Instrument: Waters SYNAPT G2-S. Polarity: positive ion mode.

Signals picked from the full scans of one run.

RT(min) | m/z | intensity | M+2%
21.10 | 543.370 | 4.3e2 | -
21.10 | 1024.690 | 4.8e2 | -
21.10 | 966.653 | 4.0e2 | -
21.11 | 849.595 | 7.3e2 | -
21.11 | 634.414 | 6.3e2 | -
21.11 | 444.034 | 5.7e2 | -
21.11 | 1025.577 | 5.6e2 | -
21.11 | 477.336 | 3.6e2 | -
21.12 | 812.527 | 4.4e2 | -
21.12 | 713.025 | 3.7e2 | -
21.13 | 848.473 | 7.2e2 | -
21.13 | 937.652 | 3.9e2 | -
21.13 | 1024.682 | 6.9e2 | -
21.13 | 964.666 | 6.6e2 | -
21.13 | 848.466 | 6.0e2 | -
21.13 | 634.427 | 5.4e2 | -
21.13 | 904.643 | 3.6e2 | -
21.13 | 834.533 | 4.4e2 | -
21.13 | 684.162 | 3.8e2 | -
21.16 | 711.034 | 3.7e2 | -
21.17 | 723.481 | 3.8e2 | -
21.17 | 804.574 | 4.3e2 | -
21.17 | 514.351 | 4.1e2 | -
21.18 | 543.812 | 4.3e2 | -
21.18 | 1074.659 | 3.6e2 | -
21.18 | 938.638 | 3.5e2 | -
21.18 | 790.511 | 7.1e2 | -
21.18 | 746.526 | 4.5e2 | -
21.18 | 713.030 | 4.0e2 | -
21.18 | 684.169 | 5.9e2 | -
21.19 | 521.297 | 3.8e2 | -
21.20 | 747.491 | 4.1e2 | -
21.20 | 702.464 | 4.8e2 | -
21.20 | 348.307 | 3.9e2 | -
21.20 | 987.608 | 3.8e2 | -
21.21 | 746.479 | 3.7e2 | -
21.21 | 981.663 | 6.6e2 | -
21.21 | 242.272 | 3.9e2 | -
21.22 | 1024.693 | 4.9e2 | -
21.22 | 746.490 | 7.2e2 | -
21.22 | 835.565 | 3.8e2 | -
21.22 | 446.808 | 3.6e2 | -
21.23 | 609.348 | 4.1e2 | -
21.23 | 546.850 | 3.6e2 | -
21.23 | 678.448 | 5.7e2 | -
21.23 | 878.604 | 4.0e2 | -
21.24 | 922.609 | 4.3e2 | -
21.24 | 334.323 | 4.0e2 | -
21.24 | 493.812 | 3.6e2 | -
21.24 | 790.514 | 5.2e2 | -
21.24 | 760.544 | 4.2e2 | -
21.24 | 493.807 | 3.7e2 | -
21.25 | 868.552 | 5.0e2 | -
21.25 | 996.651 | 3.8e2 | -
21.26 | 981.671 | 5.0e2 | -
21.26 | 458.327 | 4.2e2 | -
21.26 | 446.810 | 3.6e2 | -
21.26 | 678.444 | 6.9e2 | -
21.26 | 780.511 | 5.5e2 | -
21.26 | 524.335 | 5.4e2 | -
21.26 | 825.539 | 4.4e2 | -
21.27 | 546.347 | 6.8e2 | -
21.27 | 240.258 | 3.8e2 | -
21.27 | 952.625 | 5.5e2 | -
21.27 | 1069.600 | 4.7e2 | -
21.27 | 350.746 | 3.9e2 | -
21.27 | 996.661 | 3.6e2 | -
21.27 | 468.365 | 3.5e2 | -
21.30 | 899.582 | 5.3e2 | -
21.30 | 556.411 | 4.6e2 | -
21.30 | 981.535 | 4.4e2 | -
21.30 | 334.321 | 4.0e2 | -
21.31 | 1030.637 | 6.0e2 | -
21.31 | 502.323 | 5.2e2 | -
21.31 | 938.527 | 3.9e2 | -
21.31 | 878.606 | 5.5e2 | -
21.31 | 900.572 | 5.5e2 | -
21.31 | 868.557 | 5.3e2 | -
21.31 | 791.552 | 4.4e2 | -
21.31 | 865.579 | 4.2e2 | -
21.31 | 502.318 | 4.1e2 | -
21.31 | 600.439 | 4.1e2 | -
21.31 | 499.288 | 3.9e2 | -
21.31 | 684.167 | 5.3e2 | -
21.31 | 894.615 | 4.9e2 | -
21.31 | 605.033 | 3.9e2 | -
21.33 | 480.311 | 6.1e2 | -
21.33 | 242.273 | 5.0e2 | -
21.33 | 900.580 | 3.8e2 | -
21.33 | 524.329 | 4.5e2 | -
21.33 | 446.806 | 4.0e2 | -
21.34 | 981.664 | 5.6e2 | -
21.34 | 512.392 | 3.9e2 | -
21.35 | 458.299 | 4.3e2 | -
21.36 | 448.027 | 4.6e2 | -
21.36 | 1025.574 | 4.3e2 | -
21.39 | 781.508 | 6.3e2 | -
21.39 | 952.635 | 5.0e2 | -
21.39 | 966.652 | 3.9e2 | -
21.40 | 822.566 | 4.6e2 | -
